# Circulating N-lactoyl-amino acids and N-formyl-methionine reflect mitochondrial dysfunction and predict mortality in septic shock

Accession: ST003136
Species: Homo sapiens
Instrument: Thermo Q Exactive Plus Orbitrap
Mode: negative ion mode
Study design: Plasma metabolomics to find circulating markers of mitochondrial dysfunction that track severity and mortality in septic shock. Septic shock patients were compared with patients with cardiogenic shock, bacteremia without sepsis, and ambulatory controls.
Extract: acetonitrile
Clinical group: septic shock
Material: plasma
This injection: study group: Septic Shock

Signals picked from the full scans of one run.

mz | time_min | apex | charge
250.949 | 3.20 | 2.2e5 | -
186.056 | 3.20 | 2.0e5 | -
132.900 | 3.20 | 1.9e5 | -
171.832 | 3.20 | 1.7e5 | -
92.026 | 3.20 | 1.5e5 | -
175.025 | 3.20 | 1.5e5 | -
147.030 | 3.20 | 1.4e5 | -
110.025 | 3.20 | 1.4e5 | -
460.217 | 3.20 | 1.3e5 | -
166.860 | 3.20 | 1.3e5 | -
226.816 | 3.20 | 1.2e5 | -
168.858 | 3.20 | 1.2e5 | -
496.194 | 3.20 | 1.2e5 | -
160.868 | 3.20 | 1.2e5 | -
433.128 | 3.20 | 1.2e5 | -
182.032 | 3.20 | 9.8e4 | -
342.078 | 3.20 | 7.8e4 | -
366.103 | 3.20 | 7.6e4 | -
373.102 | 3.20 | 7.3e4 | -
83.014 | 3.20 | 7.2e4 | -
262.060 | 3.20 | 6.7e4 | -
282.033 | 3.20 | 6.7e4 | -
200.056 | 3.20 | 5.6e4 | -
281.176 | 3.20 | 5.5e4 | -
199.011 | 3.20 | 4.8e4 | -
211.061 | 3.20 | 4.8e4 | -
603.295 | 3.20 | 4.6e4 | -
187.134 | 3.20 | 3.8e4 | -
267.160 | 3.20 | 3.6e4 | -
464.302 | 3.22 | 8.6e5 | 1
238.049 | 3.22 | 7.8e5 | -
294.993 | 3.22 | 7.3e5 | -
221.030 | 3.22 | 7.1e5 | 1
263.064 | 3.22 | 6.8e5 | -
108.902 | 3.22 | 5.4e5 | -
397.151 | 3.22 | 4.4e5 | 1
270.798 | 3.22 | 3.6e5 | -
210.842 | 3.22 | 3.4e5 | -
144.045 | 3.22 | 3.1e5 | -
607.349 | 3.22 | 2.7e5 | 1
500.279 | 3.22 | 2.5e5 | 1
255.135 | 3.22 | 2.2e5 | -
371.105 | 3.22 | 1.8e5 | -
286.772 | 3.22 | 1.7e5 | -
272.795 | 3.22 | 1.6e5 | -
195.030 | 3.22 | 1.5e5 | -
293.176 | 3.22 | 1.5e5 | -
186.041 | 3.22 | 1.4e5 | -
309.102 | 3.22 | 1.4e5 | -
213.017 | 3.22 | 1.3e5 | -
293.997 | 3.22 | 1.3e5 | -
328.162 | 3.22 | 1.3e5 | -
479.301 | 3.22 | 1.3e5 | -
199.805 | 3.22 | 1.2e5 | -
275.036 | 3.22 | 1.2e5 | -
112.047 | 3.22 | 1.1e5 | -
158.871 | 3.22 | 1.1e5 | -
447.992 | 3.22 | 1.1e5 | -
300.068 | 3.22 | 1.0e5 | -
224.819 | 3.22 | 9.1e4 | -
301.052 | 3.22 | 8.6e4 | -
440.248 | 3.22 | 8.5e4 | -
281.020 | 3.22 | 7.7e4 | -
135.971 | 3.22 | 7.6e4 | -
316.130 | 3.22 | 7.4e4 | -
273.057 | 3.22 | 7.2e4 | -
271.192 | 3.22 | 6.1e4 | -
200.986 | 3.22 | 6.1e4 | -
262.621 | 3.22 | 6.0e4 | -
384.719 | 3.22 | 5.7e4 | -
159.030 | 3.22 | 5.4e4 | -
186.077 | 3.22 | 5.3e4 | -
257.151 | 3.22 | 4.6e4 | -
625.360 | 3.22 | 4.3e4 | -
298.120 | 3.22 | 3.8e4 | -
268.801 | 3.24 | 5.1e5 | -
448.282 | 3.24 | 4.2e5 | -
98.967 | 3.24 | 3.9e5 | -
315.042 | 3.24 | 3.4e5 | 1
266.804 | 3.24 | 3.3e5 | -
123.902 | 3.24 | 3.1e5 | -
149.045 | 3.24 | 2.6e5 | -
284.775 | 3.24 | 2.3e5 | -
261.088 | 3.24 | 2.3e5 | -
478.317 | 3.24 | 1.7e5 | -
257.078 | 3.24 | 1.7e5 | -
462.286 | 3.24 | 1.6e5 | -
328.757 | 3.24 | 1.5e5 | -
282.778 | 3.24 | 1.2e5 | -
125.900 | 3.24 | 9.9e4 | -
374.164 | 3.24 | 8.1e4 | -
448.632 | 3.24 | 8.0e4 | -
342.734 | 3.24 | 7.9e4 | -
329.153 | 3.24 | 7.8e4 | -
324.763 | 3.24 | 7.6e4 | -
107.050 | 3.24 | 6.8e4 | -
112.896 | 3.24 | 6.0e4 | -
152.035 | 3.24 | 5.9e4 | -
253.093 | 3.24 | 5.3e4 | -
173.057 | 3.24 | 5.3e4 | -
